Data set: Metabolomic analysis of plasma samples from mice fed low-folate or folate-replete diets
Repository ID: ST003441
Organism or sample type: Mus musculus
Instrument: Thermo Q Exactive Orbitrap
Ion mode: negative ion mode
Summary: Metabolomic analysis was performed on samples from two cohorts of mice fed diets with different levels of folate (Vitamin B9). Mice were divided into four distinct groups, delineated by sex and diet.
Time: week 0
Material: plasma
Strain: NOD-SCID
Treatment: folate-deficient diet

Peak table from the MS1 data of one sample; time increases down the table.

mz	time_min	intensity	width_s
311.115	7.62	5.6e4	20
181.018	7.62	5.3e4	14
376.072	7.64	5.2e5	14
308.082	7.64	2.8e5	20
966.577	7.64	1.7e5	15
361.151	7.64	1.3e5	20
857.526	7.64	1.2e5	53
249.008	7.64	1.2e5	15
248.035	7.64	1.0e5	15
966.911	7.64	9.3e4	26
861.556	7.64	9.3e4	61
308.013	7.64	6.4e4	19
120.067	7.64	5.0e4	14
258.015	7.64	4.2e4	20
887.567	7.66	1.7e5	54
239.093	7.66	1.6e5	22
869.719	7.66	1.1e5	19
274.801	7.66	4.0e4	106
966.355	7.68	1.5e5	15
271.094	7.68	1.2e5	22
333.013	7.68	1.2e5	11
180.059	7.68	1.2e5	13
432.010	7.68	1.0e5	13
267.109	7.68	6.6e4	18
229.120	7.68	4.9e4	14
180.057	7.68	4.7e4	13
287.125	7.70	2.6e5	18
163.040	7.70	2.3e5	14
138.023	7.70	1.2e5	11
218.023	7.70	1.2e5	17
966.243	7.70	1.1e5	6
172.071	7.70	7.5e4	14
252.069	7.70	6.2e4	20
596.207	7.70	5.9e4	8
369.111	7.70	5.6e4	20
870.119	7.70	5.5e4	27
310.903	7.70	5.4e4	27
265.074	7.70	5.2e4	8
217.120	7.71	4.2e5	12
886.560	7.71	3.6e5	74
232.925	7.71	3.5e5	25
189.091	7.71	3.4e5	13
212.076	7.71	2.8e5	17
142.999	7.71	2.6e5	41
401.182	7.71	2.3e5	13
349.151	7.71	2.3e5	18
966.466	7.71	1.9e5	28
336.899	7.71	1.8e5	18
242.041	7.71	1.6e5	19
795.242	7.71	1.5e5	13
269.115	7.71	1.4e5	18
200.024	7.71	1.2e5	18
833.523	7.71	9.8e4	37
119.050	7.71	9.6e4	14
858.529	7.71	8.3e4	39
413.999	7.71	8.0e4	9
372.095	7.71	7.9e4	13
594.212	7.71	7.1e4	12
862.560	7.71	6.8e4	33
233.925	7.71	5.7e4	19
421.079	7.71	4.3e4	14
392.148	7.71	4.3e4	11
967.133	7.71	4.1e4	37
168.078	7.73	3.0e5	15
399.097	7.73	1.6e5	12
403.178	7.73	1.5e5	13
966.800	7.73	1.4e5	8
405.105	7.73	1.4e5	13
141.067	7.73	1.2e5	22
415.133	7.73	1.0e5	13
870.020	7.73	1.0e5	8
201.077	7.73	9.3e4	74
967.022	7.73	7.8e4	12
269.000	7.73	7.5e4	15
362.019	7.73	5.8e4	9
330.997	7.73	5.7e4	17
284.126	7.73	5.7e4	20
604.239	7.73	5.5e4	12
805.269	7.73	5.3e4	13
306.077	7.73	5.2e4	44
401.158	7.73	5.1e4	19
363.056	7.73	4.2e4	13
286.971	7.75	1.7e5	13
208.993	7.75	1.7e5	12
966.689	7.75	1.4e5	28
409.125	7.75	1.4e5	12
302.056	7.75	1.0e5	14
253.020	7.75	8.0e4	17
888.572	7.75	7.8e4	48
227.104	7.75	6.7e4	40
341.161	7.75	6.5e4	15
883.540	7.75	6.0e4	60
937.634	7.75	6.0e4	15
233.048	7.75	4.8e4	8
155.002	7.77	1.1e5	12
135.045	7.77	5.3e4	28
285.975	7.77	4.7e4	11
179.035	7.77	4.7e4	20
207.997	7.77	4.6e4	11
342.044	7.77	4.5e4	13
909.555	7.77	4.1e4	35
119.035	7.79	3.1e5	15
302.136	7.79	2.7e5	15
869.618	7.79	7.9e4	14
304.982	7.79	7.2e4	13
967.245	7.79	6.1e4	15
169.087	7.79	5.7e4	119
276.800	7.79	5.3e4	39
215.093	7.81	1.9e5	32
860.543	7.81	4.4e4	27
343.163	7.81	4.1e4	17
212.024	7.83	4.9e5	14
324.073	7.83	2.4e5	19
869.519	7.83	4.5e4	9
177.041	7.85	7.3e4	24
178.055	7.85	5.8e4	12
304.081	7.85	4.8e4	11
140.072	7.87	1.3e5	120
351.200	7.87	7.5e4	9
347.136	7.87	7.0e4	14
145.062	7.87	5.5e4	15
363.155	7.87	4.6e4	9
341.173	7.89	1.9e5	11
173.046	7.89	7.5e4	139
217.072	7.89	4.8e4	78
112.988	7.89	4.2e4	57
319.050	7.89	4.0e4	19
246.099	7.91	1.5e5	12
193.072	7.93	3.7e5	12
216.088	7.93	9.2e4	14
290.068	7.93	6.9e4	15
222.099	7.95	4.2e5	12
329.147	7.95	1.2e5	11
160.098	7.95	9.1e4	11
146.083	7.95	9.0e4	14
116.035	7.95	8.2e4	20
262.130	7.95	7.8e4	8
225.038	7.95	6.5e4	8
245.044	7.95	4.5e4	15
216.100	7.97	1.5e5	15
73.030	7.97	1.2e5	19
141.017	7.97	7.8e4	12
154.063	7.97	7.6e4	41
327.160	7.97	7.5e4	12
83.014	7.97	6.5e4	20
246.982	7.97	4.3e4	11
333.044	7.97	4.1e4	11
167.014	7.99	1.6e5	14
158.119	7.99	7.5e4	13
278.071	7.99	4.3e4	15
966.133	8.01	5.5e4	26
224.057	8.01	4.9e4	15
206.031	8.01	4.4e4	27
124.008	8.01	4.2e4	12
242.115	8.03	8.6e4	19
199.000	8.03	5.1e4	86
254.016	8.05	7.5e4	66
190.036	8.05	4.7e4	55
94.983	8.07	7.6e4	5
330.048	8.07	4.3e4	23
313.068	8.09	3.4e5	12
220.083	8.09	1.1e5	13
184.062	8.09	6.2e4	98
230.104	8.09	5.8e4	13
220.937	8.09	4.9e4	35
175.073	8.09	4.7e4	30
209.067	8.09	4.5e4	18
347.110	8.11	7.3e4	12
185.869	8.11	6.6e4	61
228.088	8.11	5.9e4	17
271.050	8.11	5.5e4	9
353.157	8.11	4.8e4	13
177.077	8.13	1.9e5	12
131.083	8.13	1.0e5	12
384.182	8.13	6.3e4	11
301.105	8.13	5.0e4	11
443.105	8.13	4.9e4	11
173.086	8.13	4.5e4	8
174.091	8.13	4.2e4	13
383.115	8.13	4.0e4	12
195.075	8.15	3.6e5	12
347.059	8.15	2.5e5	12
137.987	8.15	1.2e5	13
369.176	8.15	6.0e4	8
173.087	8.15	5.3e4	6
132.030	8.17	5.4e5	17
201.125	8.17	2.0e5	13
203.093	8.17	9.0e4	13
298.914	8.17	7.2e4	21
194.940	8.17	6.3e4	25
235.068	8.17	6.1e4	11
156.944	8.17	5.8e4	26
342.120	8.17	5.7e4	11
273.029	8.17	4.9e4	14
197.958	8.17	4.7e4	90
331.993	8.17	4.7e4	14
425.038	8.17	4.2e4	8
276.055	8.19	1.2e5	12
174.955	8.19	9.5e4	35
114.020	8.19	8.5e4	20
